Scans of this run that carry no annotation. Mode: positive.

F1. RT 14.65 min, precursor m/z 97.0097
97.009 ... 100
89.003 ... 16
88.004 ... 37
87.003 ... 41
79.000 ... 34

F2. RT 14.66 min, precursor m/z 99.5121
98.007 ... 31
97.131 ... 2
97.009 ... 100
96.009 ... 4
93.002 ... 4
89.001 ... 17
88.004 ... 46
87.004 ... 7
86.940 ... 2
79.995 ... 5
78.999 ... 15

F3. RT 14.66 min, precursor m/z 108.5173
106.015 ... 2
104.011 ... 2
99.955 ... 2
99.010 ... 4
98.012 ... 6
97.009 ... 6
96.009 ... 43
88.005 ... 11
87.004 ... 100
86.008 ... 11
82.997 ... 12
79.997 ... 3
79.001 ... 4
77.998 ... 19

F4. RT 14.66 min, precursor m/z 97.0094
97.009 ... 100
89.058 ... 7
88.005 ... 20
87.003 ... 22
85.008 ... 10
83.995 ... 17
78.998 ... 9

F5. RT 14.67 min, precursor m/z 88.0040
86.006 ... 100
85.008 ... 37
82.996 ... 54
77.999 ... 57
77.001 ... 15

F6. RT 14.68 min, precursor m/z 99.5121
98.006 ... 21
97.952 ... 3
97.009 ... 100
96.009 ... 11
94.089 ... 4
90.948 ... 9
89.962 ... 6
89.001 ... 10
88.005 ... 69
87.002 ... 14
86.980 ... 4
86.942 ... 2
84.992 ... 2
83.995 ... 3
80.000 ... 4
79.016 ... 3
78.999 ... 15

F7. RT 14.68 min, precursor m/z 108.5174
105.013 ... 4
98.015 ... 3
96.999 ... 3
96.010 ... 45
88.006 ... 2
87.004 ... 100
86.006 ... 4
82.997 ... 7
77.999 ... 18

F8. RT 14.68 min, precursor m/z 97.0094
95.012 ... 6
90.003 ... 13
88.009 ... 9
87.004 ... 100
86.006 ... 15
82.034 ... 4
77.997 ... 12

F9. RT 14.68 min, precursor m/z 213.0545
213.052 ... 100
209.968 ... 6
201.065 ... 5
200.056 ... 13
198.067 ... 10
196.046 ... 5
193.041 ... 7
185.059 ... 41
172.956 ... 10
167.007 ... 6
161.035 ... 7
159.045 ... 7
149.939 ... 17
147.989 ... 8
143.997 ... 26
139.992 ... 9
133.934 ... 5
131.928 ... 23
131.007 ... 5
130.933 ... 5
128.953 ... 20
128.063 ... 9
126.987 ... 5
125.986 ... 39
118.967 ... 5
113.015 ... 5
102.973 ... 8
84.959 ... 55

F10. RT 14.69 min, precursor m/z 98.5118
97.009 ... 15
96.010 ... 51
95.007 ... 2
93.002 ... 6
90.949 ... 2
89.001 ... 6
88.023 ... 3
88.004 ... 7
87.054 ... 4
87.004 ... 100
86.005 ... 2
82.995 ... 2
77.998 ... 8

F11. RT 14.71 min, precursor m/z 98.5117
97.009 ... 17
96.009 ... 81
95.012 ... 5
89.001 ... 3
88.005 ... 17
87.004 ... 100
82.997 ... 4
77.999 ... 24

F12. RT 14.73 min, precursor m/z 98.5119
97.011 ... 8
96.009 ... 62
87.004 ... 100
82.995 ... 4
78.997 ... 3
77.997 ... 3

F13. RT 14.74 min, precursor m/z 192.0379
192.037 ... 100
190.031 ... 33
189.055 ... 49
188.046 ... 26
187.062 ... 78
185.062 ... 78
184.073 ... 30
181.107 ... 27
177.027 ... 25
175.037 ... 39
172.027 ... 57
171.041 ... 27
171.023 ... 29
170.984 ... 28
161.037 ... 44
157.013 ... 24
156.047 ... 27
150.066 ... 47
146.960 ... 36
137.023 ... 31
129.952 ... 24
129.071 ... 24
128.950 ... 96
128.927 ... 35
124.918 ... 24
123.966 ... 28
106.979 ... 24
104.028 ... 28

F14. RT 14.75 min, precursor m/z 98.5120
97.010 ... 14
96.010 ... 53
95.011 ... 3
94.011 ... 2
92.002 ... 3
88.023 ... 4
88.004 ... 7
87.004 ... 100
82.995 ... 10
77.998 ... 24

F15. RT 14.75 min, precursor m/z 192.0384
192.037 ... 100
190.072 ... 22
190.040 ... 22
189.058 ... 27
183.175 ... 31
183.035 ... 27
182.051 ... 29
170.040 ... 90
167.962 ... 41
161.036 ... 73
159.036 ... 46
158.034 ... 27
156.978 ... 22
152.034 ... 24
151.039 ... 23
146.962 ... 61
138.034 ... 20
133.060 ... 23
129.934 ... 24
128.949 ... 57
123.963 ... 23
122.971 ... 29
119.899 ... 25
113.965 ... 22
109.013 ... 23
89.962 ... 21
84.959 ... 52
84.938 ... 25

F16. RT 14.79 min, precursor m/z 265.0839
265.086 ... 100
257.060 ... 17
254.081 ... 19
231.084 ... 21
229.091 ... 18
228.084 ... 16
228.043 ... 19
219.079 ... 17
218.071 ... 55
214.058 ... 28
213.078 ... 24
211.078 ... 19
199.871 ... 18
195.053 ... 68
193.061 ... 16
192.064 ... 17
187.034 ... 18
182.073 ... 19
182.044 ... 25
177.043 ... 93
162.010 ... 19
160.036 ... 27
159.972 ... 21
159.036 ... 88
156.888 ... 23
155.089 ... 19
141.023 ... 63
102.946 ... 17

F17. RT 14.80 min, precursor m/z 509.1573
401.113 ... 3
393.101 ... 2
371.105 ... 3
300.095 ... 3
299.089 ... 17
283.085 ... 2
282.083 ... 20
281.079 ... 100
280.126 ... 2
269.079 ... 7
267.095 ... 7
266.094 ... 2
265.084 ... 26
259.097 ... 3
252.072 ... 7
251.068 ... 51
243.064 ... 3
213.055 ... 5

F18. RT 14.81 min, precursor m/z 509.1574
401.109 ... 3
386.111 ... 3
300.090 ... 6
299.091 ... 12
283.086 ... 3
282.083 ... 17
281.079 ... 100
269.078 ... 13
267.102 ... 3
266.085 ... 5
265.083 ... 20
252.071 ... 8
251.069 ... 52
243.066 ... 3
213.054 ... 2

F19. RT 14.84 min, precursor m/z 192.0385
192.042 ... 100
190.038 ... 17
189.050 ... 46
185.058 ... 68
183.031 ... 35
181.031 ... 46
180.046 ... 28
178.970 ... 20
177.051 ... 45
176.044 ... 21
172.026 ... 32
167.973 ... 33
167.037 ... 19
160.018 ... 71
152.028 ... 18
151.006 ... 22
148.083 ... 17
146.963 ... 48
145.022 ... 20
141.068 ... 17
136.048 ... 20
135.049 ... 39
128.949 ... 97
128.068 ... 16
126.957 ... 30
115.958 ... 16
102.958 ... 22
88.969 ... 28

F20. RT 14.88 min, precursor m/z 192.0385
192.038 ... 76
190.069 ... 11
189.052 ... 18
187.041 ... 24
186.069 ... 33
185.057 ... 28
181.027 ... 22
178.058 ... 13
178.026 ... 13
177.056 ... 10
172.026 ... 25
169.026 ... 11
160.019 ... 48
159.043 ... 34
151.011 ... 12
149.952 ... 14
146.961 ... 90
137.061 ... 12
135.044 ... 14
131.973 ... 15
128.951 ... 100
128.066 ... 21
126.954 ... 15
115.052 ... 10
108.993 ... 19
106.991 ... 11
105.962 ... 13

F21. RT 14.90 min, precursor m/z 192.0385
192.038 ... 100
190.042 ... 13
189.051 ... 13
187.043 ... 17
185.062 ... 49
181.030 ... 32
179.045 ... 22
177.039 ... 22
172.027 ... 39
171.027 ... 12
169.958 ... 11
169.050 ... 11
167.973 ... 12
167.946 ... 15
162.045 ... 12
161.015 ... 12
160.016 ... 18
159.038 ... 28
155.058 ... 12
153.066 ... 11
151.941 ... 18
149.944 ... 19
146.963 ... 32
145.041 ... 11
135.043 ... 34
131.049 ... 13
128.951 ... 79
108.037 ... 14

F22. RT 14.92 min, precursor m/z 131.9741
131.973 ... 31
123.963 ... 8
122.019 ... 40
121.967 ... 29
120.966 ... 13
117.936 ... 18
116.975 ... 14
113.961 ... 51
109.020 ... 20
108.987 ... 7
108.009 ... 15
107.952 ... 11
104.011 ... 34
102.955 ... 7
99.005 ... 17
97.989 ... 7
90.977 ... 35
90.951 ... 21
90.901 ... 11
89.938 ... 14
88.002 ... 11
87.100 ... 11
86.943 ... 8
86.096 ... 100
85.944 ... 14
84.960 ... 11
83.926 ... 12
80.992 ... 14

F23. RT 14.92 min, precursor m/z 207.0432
205.051 ... 23
200.062 ... 20
198.059 ... 18
195.038 ... 37
194.976 ... 17
193.195 ... 17
192.051 ... 17
184.027 ... 19
173.972 ... 26
158.039 ... 17
151.996 ... 17
146.960 ... 19
145.980 ... 17
144.964 ... 23
143.997 ... 42
139.039 ... 17
133.099 ... 17
129.975 ... 18
128.952 ... 60
128.061 ... 18
125.986 ... 100
122.105 ... 19
113.965 ... 18
110.106 ... 21
98.972 ... 18
96.962 ... 18
84.959 ... 79
81.071 ... 24

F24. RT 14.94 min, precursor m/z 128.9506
128.950 ... 100
125.002 ... 2
118.964 ... 2
118.940 ... 2
117.978 ... 5
117.953 ... 2
114.971 ... 3
113.962 ... 2
98.940 ... 2
89.941 ... 4
88.967 ... 6
86.963 ... 2
84.080 ... 8
78.997 ... 2
78.013 ... 2

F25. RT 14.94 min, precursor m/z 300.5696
297.075 ... 12
289.986 ... 8
288.015 ... 15
287.084 ... 19
286.074 ... 7
281.080 ... 7
280.062 ... 7
277.063 ... 8
272.062 ... 14
271.062 ... 11
260.987 ... 9
254.892 ... 11
251.887 ... 7
243.097 ... 8
243.067 ... 18
236.875 ... 8
229.083 ... 28
228.080 ... 15
227.066 ... 10
218.868 ... 10
214.059 ... 32
213.055 ... 100
209.886 ... 7
207.978 ... 7
189.057 ... 11
187.037 ... 18
185.061 ... 17
175.038 ... 34

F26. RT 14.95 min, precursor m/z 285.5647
283.083 ... 25
282.884 ... 35
282.073 ... 72
281.061 ... 35
275.076 ... 62
274.059 ... 65
273.069 ... 54
272.058 ... 60
266.079 ... 21
265.051 ... 46
264.875 ... 22
264.060 ... 13
262.878 ... 16
259.893 ... 13
257.060 ... 11
246.974 ... 11
246.860 ... 14
229.087 ... 100
228.076 ... 27
226.897 ... 19
214.056 ... 12
213.055 ... 81
210.882 ... 11
190.874 ... 11
185.096 ... 13
185.059 ... 27
182.075 ... 24
175.039 ... 29

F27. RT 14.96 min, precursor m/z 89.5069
88.004 ... 17
87.004 ... 100
86.006 ... 11
82.997 ... 11
82.000 ... 5
81.939 ... 5
77.999 ... 35

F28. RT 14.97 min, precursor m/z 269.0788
267.105 ... 16
267.072 ... 9
266.072 ... 100
260.979 ... 8
257.064 ... 62
256.897 ... 8
248.058 ... 15
243.942 ... 7
243.111 ... 8
243.063 ... 8
241.897 ... 9
230.885 ... 9
229.087 ... 9
213.056 ... 15
209.079 ... 8
202.870 ... 11
186.908 ... 9
185.990 ... 7
184.051 ... 7
163.074 ... 13
160.985 ... 7
156.181 ... 9
139.112 ... 7
129.062 ... 8
114.027 ... 8
100.937 ... 8
97.026 ... 8
84.956 ... 10

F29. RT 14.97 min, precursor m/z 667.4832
658.215 ... 3
438.676 ... 2
393.108 ... 3
376.855 ... 3
350.152 ... 4
349.137 ... 8
346.245 ... 23
345.242 ... 100
343.225 ... 5
315.041 ... 2
278.079 ... 3
259.989 ... 2
243.173 ... 11
243.061 ... 3
233.048 ... 4
229.087 ... 2
221.185 ... 3
215.033 ... 2
213.052 ... 4
203.184 ... 4
200.072 ... 2
195.052 ... 3
163.146 ... 3
133.100 ... 4
125.059 ... 5
107.087 ... 2
81.073 ... 4
81.030 ... 3

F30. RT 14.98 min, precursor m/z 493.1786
399.121 ... 3
387.110 ... 5
386.103 ... 9
379.092 ... 4
378.102 ... 7
370.090 ... 6
303.037 ... 3
285.107 ... 3
268.105 ... 3
267.100 ... 29
266.088 ... 15
265.084 ... 100
252.070 ... 4
251.067 ... 31
245.118 ... 6
242.972 ... 3
229.090 ... 5
228.082 ... 2
227.070 ... 3
214.059 ... 4
213.054 ... 21
199.073 ... 5
187.077 ... 3
187.036 ... 3
185.059 ... 4
183.080 ... 3
181.064 ... 3
175.036 ... 3

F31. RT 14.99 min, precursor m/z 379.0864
377.172 ... 21
377.091 ... 66
359.166 ... 16
358.123 ... 16
355.201 ... 17
339.133 ... 22
325.139 ... 19
313.146 ... 67
303.003 ... 22
271.095 ... 30
260.979 ... 20
257.078 ... 52
245.117 ... 28
243.102 ... 22
233.041 ... 16
229.085 ... 62
227.070 ... 17
214.062 ... 32
213.055 ... 100
211.074 ... 14
193.018 ... 17
189.055 ... 17
187.041 ... 16
186.063 ... 14
185.064 ... 15
183.075 ... 22
155.084 ... 16
149.134 ... 20

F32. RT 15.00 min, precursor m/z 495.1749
394.098 ... 6
387.109 ... 4
385.091 ... 10
379.090 ... 3
378.099 ... 6
286.011 ... 2
285.111 ... 6
269.078 ... 10
268.102 ... 7
267.099 ... 42
266.088 ... 14
265.084 ... 100
260.984 ... 3
252.070 ... 6
251.068 ... 42
243.069 ... 4
229.085 ... 7
228.078 ... 3
215.066 ... 2
214.059 ... 3
213.054 ... 17
201.057 ... 2
189.052 ... 2
185.060 ... 8
183.081 ... 2
182.074 ... 4
178.982 ... 2

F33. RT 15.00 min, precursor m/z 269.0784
267.098 ... 44
266.070 ... 100
262.006 ... 13
260.958 ... 11
259.101 ... 11
257.062 ... 38
255.031 ... 18
251.068 ... 23
248.061 ... 28
243.897 ... 14
242.908 ... 14
241.891 ... 13
229.085 ... 62
221.026 ... 11
213.054 ... 41
203.998 ... 10
179.101 ... 11
175.039 ... 11
174.900 ... 29
171.074 ... 16
168.865 ... 13
168.060 ... 11
167.111 ... 10
155.087 ... 19
141.989 ... 11
136.954 ... 17
128.066 ... 15
84.962 ... 14

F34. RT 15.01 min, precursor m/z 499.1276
499.135 ... 23
395.095 ... 20
394.097 ... 52
387.103 ... 10
386.097 ... 10
385.091 ... 62
379.090 ... 12
378.108 ... 10
319.027 ... 10
301.022 ... 10
280.056 ... 9
269.080 ... 16
268.105 ... 29
267.102 ... 45
260.098 ... 16
259.097 ... 100
257.063 ... 9
252.069 ... 15
251.070 ... 16
248.898 ... 10
245.114 ... 9
243.099 ... 29
243.068 ... 22
242.975 ... 10
230.092 ... 10
229.085 ... 86
213.054 ... 33
107.086 ... 9

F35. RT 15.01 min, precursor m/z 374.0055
363.051 ... 2
356.878 ... 3
331.005 ... 3
291.103 ... 3
291.068 ... 2
281.831 ... 2
281.076 ... 2
280.040 ... 3
278.979 ... 2
272.054 ... 2
254.027 ... 2
243.067 ... 8
228.081 ... 17
214.058 ... 13
213.054 ... 100
210.018 ... 2
208.988 ... 2
199.071 ... 3
197.055 ... 3
186.062 ... 7
185.060 ... 50
168.059 ... 3
157.063 ... 3
153.069 ... 4
147.959 ... 3
130.039 ... 2
121.031 ... 3
94.940 ... 2

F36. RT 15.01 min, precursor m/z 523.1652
521.129 ... 6
409.097 ... 4
400.099 ... 5
377.105 ... 3
366.039 ... 3
330.993 ... 3
317.112 ... 3
303.026 ... 3
299.089 ... 5
296.130 ... 4
286.113 ... 4
282.085 ... 10
281.080 ... 71
280.128 ... 3
268.104 ... 4
267.098 ... 26
267.036 ... 3
266.088 ... 25
265.082 ... 100
243.063 ... 9
229.086 ... 9
213.053 ... 10
200.046 ... 5
189.055 ... 3
185.061 ... 6
163.149 ... 4
147.121 ... 3
107.088 ... 6

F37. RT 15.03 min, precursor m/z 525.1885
409.105 ... 3
403.092 ... 4
400.094 ... 3
387.110 ... 2
371.104 ... 3
300.094 ... 4
299.087 ... 9
285.109 ... 5
282.084 ... 12
281.080 ... 64
280.132 ... 3
268.100 ... 3
267.103 ... 16
266.085 ... 12
265.084 ... 100
243.065 ... 5
229.083 ... 5
228.075 ... 3
228.041 ... 2
213.053 ... 7
200.042 ... 3
195.049 ... 3
177.042 ... 4
175.040 ... 2
174.053 ... 2
159.031 ... 4
155.086 ... 5
147.116 ... 3

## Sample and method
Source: Citrus sinensis
MS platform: maXis 4G
Preparation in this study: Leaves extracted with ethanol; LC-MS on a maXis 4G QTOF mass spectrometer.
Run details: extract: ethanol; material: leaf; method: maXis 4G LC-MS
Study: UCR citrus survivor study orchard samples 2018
